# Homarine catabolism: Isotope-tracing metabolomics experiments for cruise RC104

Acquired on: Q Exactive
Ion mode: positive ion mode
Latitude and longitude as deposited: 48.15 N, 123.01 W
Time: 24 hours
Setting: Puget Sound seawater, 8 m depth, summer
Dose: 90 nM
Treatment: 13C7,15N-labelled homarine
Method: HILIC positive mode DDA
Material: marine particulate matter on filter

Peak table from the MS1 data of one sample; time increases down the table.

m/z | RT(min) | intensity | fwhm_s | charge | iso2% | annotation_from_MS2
607.0592 | 10.25 | 9.8e4 | 26 | - | - |
183.9833 | 10.25 | 8.8e4 | 73 | - | - |
606.0611 | 10.25 | 8.8e4 | 20 | - | - |
88.0641 | 10.25 | 6.8e4 | 58 | - | - |
169.0276 | 10.25 | 5.3e4 | 63 | - | - |
130.0629 | 10.25 | 4.7e4 | 7 | - | - |
338.0497 | 10.27 | 3.9e5 | 58 | - | - |
152.9830 | 10.27 | 1.8e5 | 84 | 1 | 69 |
556.0536 | 10.27 | 1.0e5 | 31 | - | - |
393.0499 | 10.27 | 9.6e4 | 35 | - | - |
391.0528 | 10.27 | 9.5e4 | 41 | - | - |
419.5513 | 10.27 | 6.0e4 | 19 | - | - |
720.0539 | 10.27 | 4.7e4 | 25 | - | - |
146.1173 | 10.29 | 3.5e6 | 17 | 1 | - | C7H16NO2+
711.0689 | 10.29 | 2.9e6 | 51 | 1 | - |
707.0750 | 10.29 | 3.5e5 | 45 | - | - |
160.1330 | 10.29 | 2.6e5 | 18 | 1 | - |
873.0743 | 10.29 | 1.3e5 | 35 | - | - |
181.0374 | 10.29 | 1.1e5 | 56 | - | - |
716.0244 | 10.29 | 5.1e4 | 43 | - | - |
553.0581 | 10.31 | 3.0e5 | 45 | - | - |
551.0611 | 10.31 | 2.4e5 | 34 | - | - |
444.0561 | 10.31 | 1.4e5 | 38 | 1 | - |
605.0621 | 10.31 | 9.2e4 | 23 | - | - |
447.0512 | 10.31 | 5.1e4 | 10 | - | - |
177.0433 | 10.34 | 2.9e5 | 56 | - | - |
552.0595 | 10.34 | 2.8e5 | 39 | - | - |
555.0552 | 10.34 | 1.6e5 | 38 | - | - |
550.0625 | 10.34 | 1.4e5 | 43 | - | - |
501.0530 | 10.34 | 7.7e4 | 27 | - | - |
195.0103 | 10.34 | 7.0e4 | 73 | - | - |
723.0513 | 10.34 | 6.7e4 | 43 | - | - |
608.0581 | 10.34 | 5.2e4 | 29 | - | - |
417.5542 | 10.34 | 5.1e4 | 18 | - | - |
442.0590 | 10.34 | 5.1e4 | 38 | - | - |
84.0579 | 10.34 | 4.8e4 | 22 | - | - |
129.0658 | 10.36 | 9.8e6 | 18 | 1 | - | C5H9N2O2+
340.0468 | 10.36 | 3.2e5 | 57 | - | - |
336.0526 | 10.36 | 2.0e5 | 60 | - | - |
130.0629 | 10.36 | 9.2e4 | 14 | - | - |
236.1489 | 10.38 | 8.6e6 | 18 | 1 | 1 | C10H22NO5+
100.0396 | 10.38 | 9.8e4 | 20 | - | - |
219.9598 | 10.46 | 5.7e4 | 74 | - | - |
187.1075 | 10.48 | 1.1e6 | 17 | 1 | 1 |
161.0919 | 10.54 | 2.6e5 | 28 | - | - |
144.0653 | 10.54 | 8.7e4 | 31 | - | - |
98.0604 | 10.54 | 4.7e4 | 32 | - | - |
300.1648 | 10.57 | 9.1e4 | 17 | - | - |
272.1336 | 10.59 | 4.3e5 | 17 | 1 | - |
195.0763 | 10.59 | 1.1e5 | 16 | 1 | - |
255.1071 | 10.59 | 1.1e5 | 17 | - | - | C9H19O8+
172.9907 | 10.61 | 5.9e4 | 52 | - | - |
203.0967 | 10.64 | 8.8e4 | 17 | - | - |
207.9833 | 10.64 | 6.9e4 | 74 | 1 | - |
205.9862 | 10.64 | 6.4e4 | 76 | - | - |
329.1338 | 10.68 | 7.5e4 | 34 | 1 | - |
156.0323 | 10.70 | 1.7e5 | 61 | - | - | Cysteinolic acid, C3H9NO4S [M+H]+
90.0554 | 10.73 | 2.0e5 | 21 | 1 | - |
198.0039 | 10.73 | 9.2e4 | 79 | - | - |
196.0067 | 10.79 | 3.8e5 | 79 | - | - |
190.1072 | 10.79 | 1.2e5 | 38 | 1 | - | C8H16NO4+
98.9845 | 10.79 | 7.2e4 | 36 | - | - |
247.0575 | 10.82 | 4.3e5 | 36 | 1 | 2 |
170.9935 | 10.82 | 8.3e4 | 49 | - | - |
289.1390 | 10.82 | 7.3e4 | 16 | - | - |
166.9567 | 10.82 | 6.8e4 | 79 | - | - |
176.1280 | 10.86 | 1.2e6 | 16 | 1 | 1 | C8H18NO3+
194.0095 | 10.88 | 4.9e5 | 80 | - | - |
162.0759 | 10.88 | 1.4e5 | 36 | 1 | 15 |
104.0741 | 10.88 | 1.2e5 | 35 | - | - |
167.0864 | 10.88 | 6.6e4 | 35 | - | - |
164.0916 | 10.88 | 6.4e4 | 24 | - | - |
181.9861 | 10.88 | 6.3e4 | 73 | 1 | - |
169.0931 | 10.90 | 1.2e6 | 35 | - | - |
168.0898 | 10.90 | 3.1e5 | 34 | - | - |
168.0960 | 10.90 | 1.9e5 | 35 | - | - |
200.0074 | 10.90 | 1.3e5 | 58 | 1 | - |
347.1444 | 10.90 | 1.3e5 | 27 | 1 | - |
158.9809 | 10.90 | 8.3e4 | 59 | - | - |
167.0927 | 10.90 | 7.8e4 | 34 | - | - |
151.0826 | 10.90 | 6.9e4 | 21 | - | - |
122.0845 | 10.90 | 4.8e4 | 36 | - | - |
198.0104 | 10.95 | 3.9e5 | 64 | - | - |
159.0763 | 10.97 | 1.5e6 | 16 | 1 | 1 |
192.1228 | 10.97 | 1.6e5 | 19 | 1 | - | C8H18NO4+
209.9870 | 10.97 | 9.7e4 | 87 | 1 | - |
168.9605 | 10.97 | 6.0e4 | 53 | - | - |
181.1083 | 11.00 | 7.4e4 | 30 | - | - |
174.0872 | 11.02 | 1.2e5 | 19 | 1 | - |
176.0916 | 11.02 | 7.9e4 | 34 | 1 | - |
211.9841 | 11.04 | 7.3e4 | 57 | - | - |
253.1410 | 11.07 | 4.9e4 | 16 | - | - |
252.1438 | 11.09 | 1.1e7 | 18 | 1 | 1 | C10H22NO6+
156.9839 | 11.09 | 2.7e5 | 77 | - | - |
104.1073 | 11.09 | 1.2e5 | 21 | - | - |
289.9291 | 11.11 | 6.1e4 | 29 | 1 | 64 |
115.9576 | 11.11 | 4.7e4 | 47 | - | - |
141.0063 | 11.13 | 2.6e5 | 39 | 1 | 41 |
183.0337 | 11.13 | 9.8e4 | 53 | - | - |
182.0328 | 11.18 | 9.0e5 | 47 | 1 | 44 |
193.0528 | 11.18 | 1.6e5 | 21 | - | - | C7H13O4S+
159.0169 | 11.18 | 1.0e5 | 42 | 1 | - |
101.1076 | 11.18 | 5.4e4 | 125 | - | - |
120.0656 | 11.22 | 1.1e5 | 29 | - | - |
198.9968 | 11.22 | 6.1e4 | 8 | 1 | 64 |
179.0734 | 11.27 | 3.9e6 | 16 | 1 | 4 | C7H14O3S [M+H]+
166.0460 | 11.27 | 4.9e5 | 26 | 1 | - |
117.0548 | 11.27 | 2.6e5 | 15 | - | - |
245.1129 | 11.29 | 2.6e6 | 18 | 1 | - |
126.0219 | 11.29 | 6.1e5 | 19 | 1 | 4 |
230.0442 | 11.29 | 6.5e4 | 16 | 1 | 16 |
158.1650 | 11.29 | 4.7e4 | 190 | - | - |
144.9820 | 11.32 | 1.6e5 | 243 | - | - |
130.0470 | 11.34 | 1.2e5 | 22 | - | - |
209.0477 | 11.39 | 8.6e5 | 26 | 1 | - |
282.1179 | 11.39 | 4.9e4 | 22 | - | - | C10H20NO8+
258.1098 | 11.40 | 2.2e6 | 17 | 1 | - | C8H21NO6P+
166.0460 | 11.40 | 5.1e5 | 9 | - | - |
90.0554 | 11.40 | 4.2e5 | 19 | 1 | - |
82.0143 | 11.40 | 1.8e5 | 19 | - | - |
132.0767 | 11.42 | 1.1e6 | 16 | 1 | 2 |
90.0918 | 11.47 | 8.8e4 | 51 | - | - |
166.0708 | 11.47 | 6.0e4 | 193 | - | - |
125.0445 | 11.47 | 5.5e4 | 199 | - | - |
159.0763 | 11.49 | 1.1e6 | 16 | 1 | 1 | 5-hydroxyectoine, C6H10N2O3 [M+H]+
89.1078 | 11.49 | 9.1e4 | 85 | - | - |
146.9802 | 11.49 | 7.8e4 | 264 | - | - |
148.0425 | 11.49 | 6.6e4 | 16 | - | - |
204.1229 | 11.49 | 5.3e4 | 22 | - | - |
82.0143 | 11.52 | 1.9e5 | 43 | - | - |
183.0283 | 11.52 | 1.2e5 | 185 | - | - |
333.1288 | 11.54 | 1.2e6 | 19 | 1 | 1 |
166.0460 | 11.61 | 5.5e5 | 14 | - | - |
165.0639 | 11.61 | 5.5e4 | 197 | - | - |
156.9905 | 11.61 | 4.8e4 | 186 | - | - |
84.0449 | 11.63 | 9.9e4 | 14 | 1 | - |
153.0900 | 11.63 | 5.9e4 | 22 | - | - |
148.0733 | 11.63 | 4.6e4 | 19 | 1 | - |
147.0763 | 11.65 | 9.1e5 | 21 | 1 | 1 | Glutamine, C5H10N2O3 [M+H]+
130.0499 | 11.65 | 5.9e5 | 21 | 1 | - |
275.0709 | 11.65 | 5.1e4 | 15 | - | - |
181.0307 | 11.70 | 5.0e5 | 185 | - | - |
166.0460 | 11.79 | 5.8e5 | 35 | - | - |
312.9999 | 11.79 | 1.4e5 | 185 | - | - |
114.5585 | 11.82 | 1.3e5 | 308 | - | - |
225.0204 | 11.84 | 7.9e4 | 144 | - | - |
146.0922 | 11.86 | 6.2e4 | 18 | - | - |
133.0608 | 11.86 | 6.0e4 | 22 | - | - |
182.0319 | 11.89 | 9.0e4 | 6 | 1 | - |
141.0003 | 11.98 | 5.5e4 | 5 | - | - |
90.0554 | 12.00 | 1.2e5 | 17 | - | - |
151.0640 | 12.04 | 6.0e4 | 5 | - | - |
175.0712 | 12.04 | 5.9e4 | 21 | - | - |
216.0630 | 12.07 | 2.6e5 | 18 | 1 | 3 |
87.0446 | 12.07 | 5.1e4 | 14 | - | - |
211.0562 | 12.09 | 8.6e4 | 24 | 1 | - |
148.0603 | 12.12 | 3.6e6 | 24 | 1 | 3 | glutamic acid, C5H9NO4 [M+H]+
154.0741 | 12.12 | 1.0e6 | 22 | - | - |
153.0771 | 12.12 | 5.3e5 | 22 | - | - |
84.0449 | 12.12 | 4.3e5 | 22 | - | - |
149.0637 | 12.12 | 2.8e5 | 22 | 1 | - |
153.0708 | 12.12 | 1.9e5 | 22 | - | - |
136.0636 | 12.12 | 1.9e5 | 21 | - | - |
151.0704 | 12.12 | 1.7e5 | 21 | - | - |
152.0674 | 12.12 | 1.7e5 | 22 | - | - |
252.0827 | 12.12 | 1.1e5 | 24 | 1 | 18 |
135.0666 | 12.12 | 9.3e4 | 22 | - | - |
86.0606 | 12.12 | 8.9e4 | 21 | - | - |
227.0337 | 12.12 | 4.7e4 | 24 | - | - |
130.0499 | 12.14 | 7.5e5 | 22 | 1 | 2 |
149.0574 | 12.14 | 4.1e5 | 21 | - | - |
89.0553 | 12.14 | 2.3e5 | 21 | - | - |
102.0553 | 12.14 | 1.6e5 | 21 | - | - |
88.0583 | 12.14 | 1.1e5 | 21 | - | - |
131.0469 | 12.14 | 8.0e4 | 24 | - | - |
85.0419 | 12.14 | 5.5e4 | 22 | - | - |
152.0737 | 12.16 | 1.1e5 | 22 | - | - |
106.0502 | 12.16 | 6.7e4 | 23 | - | - |
76.0399 | 12.21 | 8.4e4 | 19 | - | - |
151.0641 | 12.23 | 6.4e4 | 16 | - | - |
336.0955 | 12.28 | 7.8e4 | 19 | 1 | - |
194.0845 | 12.28 | 6.8e4 | 44 | - | - |
162.0760 | 12.32 | 6.3e4 | 20 | - | - |
176.1029 | 12.37 | 7.0e4 | 15 | - | - | Citrulline, C6H13N3O3 [M+H]+
184.0732 | 12.64 | 1.6e6 | 32 | 1 | - | C5H15NO4P+
135.0473 | 12.64 | 3.8e5 | 5 | - | - |
104.1073 | 12.64 | 2.6e5 | 101 | - | - |
118.0864 | 12.64 | 1.9e5 | 5 | - | - |
339.2638 | 12.64 | 1.3e5 | 192 | 1 | - |
132.1019 | 12.64 | 7.8e4 | 5 | - | - |
146.0753 | 12.64 | 6.0e4 | 8 | - | - |
135.0474 | 12.73 | 2.1e5 | 5 | - | - |
132.1019 | 12.73 | 5.2e4 | 5 | - | - |
360.1495 | 12.76 | 6.3e4 | 32 | - | - |
134.0447 | 12.78 | 1.1e5 | 29 | - | - |
135.0474 | 12.82 | 3.9e5 | 6 | - | - |
132.1019 | 12.82 | 6.8e4 | 6 | - | - |
82.0143 | 12.92 | 2.0e5 | 133 | - | - |
434.1864 | 12.96 | 7.8e4 | 17 | 1 | - | C15H32NO13+
98.9845 | 13.01 | 5.3e4 | 35 | - | - |
116.0021 | 13.21 | 8.2e4 | 191 | - | - |
166.0460 | 13.23 | 5.8e5 | 74 | - | - |
239.0211 | 13.23 | 7.6e4 | 116 | - | - |
141.0003 | 13.23 | 7.5e4 | 120 | - | - |
303.1771 | 13.25 | 5.1e4 | 18 | 1 | - |
122.0064 | 13.33 | 1.5e5 | 146 | - | - |
182.0313 | 13.35 | 1.0e5 | 74 | - | - |
104.0709 | 13.44 | 2.0e5 | 91 | - | - |
166.0460 | 13.65 | 5.7e5 | 24 | - | - |
225.0205 | 13.84 | 7.4e4 | 41 | - | - |
122.0064 | 13.86 | 1.5e5 | 39 | - | - |
155.9817 | 13.86 | 1.4e5 | 183 | - | - |
195.9742 | 13.86 | 5.5e4 | 112 | - | - |
197.0083 | 13.91 | 3.3e5 | 183 | 1 | - |
231.9827 | 13.91 | 8.2e4 | 115 | - | - |
166.0460 | 13.95 | 6.0e5 | 24 | - | - |
259.1472 | 13.95 | 1.6e5 | 195 | - | - |
318.1117 | 13.95 | 6.1e4 | 192 | - | - |
269.0102 | 13.95 | 5.2e4 | 185 | - | - |
199.0058 | 13.97 | 4.6e4 | 183 | - | - |
237.9871 | 14.07 | 5.5e4 | 112 | - | - |
199.0413 | 14.09 | 7.9e4 | 185 | - | - |
224.9788 | 14.30 | 7.5e4 | 10 | - | - |
216.0852 | 14.40 | 1.7e5 | 438 | - | - |
95.0495 | 14.40 | 4.6e4 | 8 | - | - |
204.9948 | 14.49 | 1.5e5 | 17 | - | - |
102.0342 | 14.51 | 1.7e5 | 673 | - | - |
333.9681 | 14.53 | 2.1e5 | 25 | 1 | 12 |
252.9767 | 14.53 | 1.3e5 | 26 | - | - |
60.0644 | 14.53 | 1.2e5 | 42 | - | - |
232.9907 | 14.53 | 8.4e4 | 17 | - | - |
250.0254 | 14.53 | 6.7e4 | 18 | - | - |
249.0211 | 14.53 | 6.0e4 | 18 | - | - |
134.0247 | 14.53 | 5.7e4 | 21 | - | - |
293.9906 | 14.53 | 5.2e4 | 20 | - | - |
222.0082 | 14.53 | 4.9e4 | 33 | - | - |
133.0277 | 14.55 | 7.9e6 | 20 | 1 | 5 |
248.0213 | 14.55 | 4.7e6 | 20 | - | - |
350.9314 | 14.55 | 3.1e5 | 24 | 1 | 2 |
245.0242 | 14.55 | 2.0e5 | 34 | 1 | 9 |
203.9978 | 14.55 | 1.5e5 | 36 | 1 | - |
223.0053 | 14.55 | 5.5e4 | 33 | - | - |
460.9823 | 14.55 | 4.8e4 | 14 | - | - |
478.0090 | 14.58 | 7.7e5 | 16 | 1 | 16 |
250.0171 | 14.58 | 4.2e5 | 20 | - | - |
580.9193 | 14.58 | 3.5e5 | 21 | 1 | 35 |
368.9420 | 14.58 | 8.2e4 | 20 | 1 | - |
161.0589 | 14.58 | 4.6e4 | 20 | - | - |
363.0151 | 14.60 | 1.2e6 | 17 | - | - |
465.9254 | 14.60 | 9.2e5 | 21 | 1 | 27 |
230.9949 | 14.60 | 8.8e5 | 17 | - | - |
593.0028 | 14.60 | 8.8e5 | 17 | 1 | 21 |
391.9579 | 14.60 | 8.1e5 | 24 | 1 | 23 |
707.9967 | 14.60 | 5.3e5 | 16 | 1 | 26 |
317.9907 | 14.60 | 4.8e5 | 25 | 1 | 18 |
695.9131 | 14.60 | 2.9e5 | 18 | 1 | 39 |
481.9029 | 14.60 | 2.3e5 | 21 | 1 | 20 |
822.9906 | 14.60 | 1.9e5 | 15 | 1 | 27 |
365.0110 | 14.60 | 1.8e5 | 17 | - | - |
294.9747 | 14.60 | 1.4e5 | 21 | - | - |
596.8968 | 14.60 | 1.4e5 | 18 | - | - |
122.5472 | 14.60 | 1.3e5 | 353 | - | - |
810.9068 | 14.60 | 1.3e5 | 20 | 1 | 45 |
407.9355 | 14.60 | 1.1e5 | 23 | - | - |
111.0393 | 14.60 | 1.1e5 | 34 | - | - |
711.8907 | 14.60 | 8.5e4 | 21 | - | - |
244.0234 | 14.62 | 2.0e6 | 34 | 1 | 13 |
276.9642 | 14.62 | 8.8e5 | 29 | 1 | 14 |
292.9416 | 14.62 | 4.0e5 | 28 | 1 | 11 |
221.0075 | 14.62 | 3.8e5 | 34 | - | - |
366.9090 | 14.62 | 2.8e5 | 24 | 1 | 18 |
94.5459 | 14.62 | 1.5e5 | 589 | - | - |
134.0270 | 14.62 | 6.1e4 | 18 | - | - |
575.9765 | 14.62 | 5.9e4 | 16 | - | - |
262.0340 | 14.62 | 5.9e4 | 30 | - | - |
260.0010 | 14.64 | 7.3e5 | 36 | 1 | - |
95.0442 | 14.64 | 1.8e5 | 545 | - | - |
137.9830 | 14.64 | 1.5e5 | 29 | - | - |
94.5471 | 14.64 | 1.1e5 | 336 | - | - |
352.9282 | 14.64 | 6.3e4 | 24 | - | - |
95.0494 | 14.64 | 5.2e4 | 13 | - | - |
202.9970 | 14.66 | 1.3e6 | 36 | 1 | 12 |
218.9745 | 14.66 | 4.2e5 | 36 | - | - |
141.0003 | 14.66 | 9.0e4 | 139 | - | - |
236.9850 | 14.71 | 1.0e5 | 32 | - | - |
95.0495 | 14.73 | 4.8e4 | 5 | - | - |
95.0495 | 14.82 | 4.8e4 | 8 | - | - |
82.5376 | 14.84 | 6.1e4 | 301 | - | - |
194.0845 | 14.90 | 6.3e4 | 209 | - | - |
215.0807 | 14.93 | 9.1e4 | 9 | - | - |
224.9789 | 15.07 | 7.7e4 | 40 | - | - |
95.0495 | 15.07 | 4.6e4 | 11 | - | - |
166.0460 | 15.30 | 6.2e5 | 81 | - | - |
140.9970 | 15.43 | 5.3e4 | 121 | - | - |
195.9742 | 15.46 | 4.7e4 | 38 | - | - |
95.0495 | 15.60 | 5.5e4 | 32 | 1 | - |
95.0495 | 15.69 | 5.6e4 | 8 | - | - |
95.0495 | 15.83 | 4.6e4 | 7 | - | - |
165.0639 | 15.88 | 4.7e4 | 78 | - | - |
95.0495 | 16.08 | 5.5e4 | 26 | - | - |
166.0460 | 16.15 | 5.7e5 | 29 | - | - |
166.0460 | 16.50 | 5.2e5 | 18 | - | - |
95.0495 | 16.50 | 6.0e4 | 21 | - | - |
122.0064 | 16.78 | 1.6e5 | 133 | - | - |
95.0495 | 16.80 | 6.7e4 | 10 | - | - |
100.0247 | 16.96 | 2.4e5 | 155 | 1 | - |
82.0143 | 16.96 | 2.0e5 | 159 | 1 | - |
95.0495 | 17.01 | 6.7e4 | 14 | 1 | - |
166.0460 | 17.05 | 5.5e5 | 54 | - | - |
195.9742 | 17.12 | 6.5e4 | 122 | - | - |
95.0495 | 17.19 | 6.9e4 | 18 | - | - |
199.0058 | 17.36 | 5.8e4 | 533 | - | - |
139.0177 | 17.38 | 3.3e6 | 574 | 1 | - |
221.0231 | 17.38 | 4.6e4 | 427 | - | - |
212.9857 | 17.50 | 4.9e4 | 77 | - | - |
95.0495 | 17.52 | 4.7e4 | 11 | - | - |
73.0848 | 17.55 | 8.2e4 | 253 | - | - |
143.0107 | 17.59 | 7.9e4 | 572 | - | - |
164.0667 | 17.64 | 6.4e6 | 539 | 1 | 15 |
165.0676 | 17.64 | 8.0e5 | 536 | 1 | 7 |
180.0442 | 17.64 | 7.7e5 | 46 | 1 | 1 |
84.0642 | 17.64 | 1.6e5 | 43 | - | - |
182.0773 | 17.64 | 1.1e5 | 52 | - | - |
73.0848 | 17.64 | 9.3e4 | 367 | - | - |
105.0426 | 17.64 | 5.2e4 | 32 | - | - |
166.0460 | 17.68 | 5.3e5 | 18 | - | - |
64.0165 | 17.71 | 8.0e4 | 46 | - | - |
198.0091 | 17.78 | 4.6e4 | 46 | - | - |
95.0495 | 18.25 | 8.3e4 | 39 | - | - |
194.0845 | 18.25 | 5.1e4 | 23 | 1 | - |
95.0490 | 18.43 | 7.6e4 | 5 | - | - |
95.0495 | 18.59 | 9.1e4 | 18 | - | - |
147.1127 | 18.64 | 5.8e4 | 39 | - | - |
166.0460 | 18.92 | 5.5e5 | 60 | - | - |
95.0495 | 18.92 | 9.3e4 | 21 | - | - |
95.0489 | 19.09 | 7.5e4 | 7 | - | - |
95.0495 | 19.22 | 9.7e4 | 8 | - | - |
166.0460 | 19.25 | 5.6e5 | 33 | - | - |
95.0495 | 19.36 | 1.0e5 | 24 | - | - |
175.1188 | 19.50 | 2.9e5 | 42 | 1 | - | Arginine, C6H14N4O2 [M+H]+
95.0495 | 19.71 | 1.0e5 | 7 | - | - |
95.0495 | 19.99 | 1.2e5 | 19 | - | - |
166.0460 | 20.06 | 5.6e5 | 50 | - | - |
95.0495 | 20.31 | 1.1e5 | 18 | - | - |
166.0460 | 20.54 | 5.7e5 | 35 | - | - |
95.0495 | 20.73 | 1.3e5 | 29 | - | - |
96.0812 | 20.82 | 1.3e5 | 592 | - | - |
95.0495 | 21.08 | 1.3e5 | 26 | - | - |
237.9871 | 21.12 | 6.6e4 | 538 | - | - |
95.0495 | 21.58 | 1.4e5 | 21 | - | - |
75.1004 | 21.77 | 8.4e4 | 466 | - | - |
166.0460 | 21.96 | 5.7e5 | 78 | - | - |
95.0495 | 21.98 | 1.6e5 | 25 | - | - |
194.0844 | 22.16 | 5.6e4 | 285 | - | - |
152.0472 | 22.18 | 1.3e5 | 595 | - | - |
339.2638 | 22.30 | 8.4e4 | 478 | - | - |
119.0397 | 22.81 | 7.0e4 | 114 | - | - |
143.0395 | 22.92 | 1.7e5 | 235 | - | - |
180.0443 | 23.03 | 4.0e5 | 251 | - | - |
119.0686 | 23.10 | 9.5e4 | 326 | - | - |
269.0101 | 23.13 | 6.2e4 | 480 | - | - |
181.0307 | 23.15 | 5.5e5 | 549 | 1 | 2 |
94.5459 | 23.17 | 1.4e5 | 295 | - | - |
239.0211 | 23.17 | 9.5e4 | 512 | - | - |
119.0397 | 23.17 | 7.6e4 | 19 | - | - |
240.9979 | 23.17 | 6.1e4 | 167 | - | - |
95.0495 | 23.19 | 3.2e5 | 37 | - | - |
231.9827 | 23.19 | 1.1e5 | 519 | - | - |
183.0284 | 23.22 | 1.4e5 | 548 | - | - |
182.0314 | 23.22 | 1.4e5 | 526 | 1 | - |
199.0413 | 23.22 | 1.2e5 | 150 | - | - |
102.1280 | 23.22 | 5.2e4 | 591 | - | - |
197.0083 | 23.24 | 4.0e5 | 551 | - | - |
94.5471 | 23.24 | 1.0e5 | 295 | - | - |
123.0404 | 23.26 | 1.0e7 | 577 | 1 | 15 |
155.9817 | 23.26 | 3.3e5 | 98 | - | - |
314.9974 | 23.26 | 5.7e4 | 232 | - | - |
157.9793 | 23.26 | 5.0e4 | 39 | - | - |
140.0041 | 23.26 | 4.8e4 | 91 | - | - |
101.9845 | 23.29 | 5.0e4 | 127 | - | - |
125.0196 | 23.29 | 4.9e4 | 101 | 1 | - |
124.0412 | 23.31 | 1.3e6 | 575 | - | - |
119.0397 | 23.31 | 8.9e4 | 10 | - | - |
284.9877 | 23.31 | 6.0e4 | 95 | - | - |
198.0090 | 23.31 | 4.8e4 | 41 | - | - |
95.0442 | 23.33 | 1.6e5 | 86 | - | - |
168.0435 | 23.33 | 1.3e5 | 112 | - | - |
182.0235 | 23.36 | 2.4e5 | 576 | - | - |
312.9999 | 23.36 | 1.9e5 | 423 | - | - |
225.0204 | 23.36 | 1.2e5 | 104 | - | - |
167.0468 | 23.36 | 1.2e5 | 116 | 1 | - |
167.0493 | 23.38 | 4.8e4 | 86 | - | - |
95.0495 | 23.40 | 4.3e5 | 12 | - | - |
125.0445 | 23.40 | 7.2e4 | 403 | - | - |
140.9970 | 23.42 | 1.2e5 | 105 | - | - |
142.0540 | 23.44 | 1.2e5 | 162 | - | - |
119.0397 | 23.44 | 8.6e4 | 9 | - | - |
318.1117 | 23.44 | 6.9e4 | 566 | - | - |
184.0566 | 23.44 | 5.4e4 | 91 | - | - |
166.0460 | 23.46 | 9.1e5 | 130 | - | - |
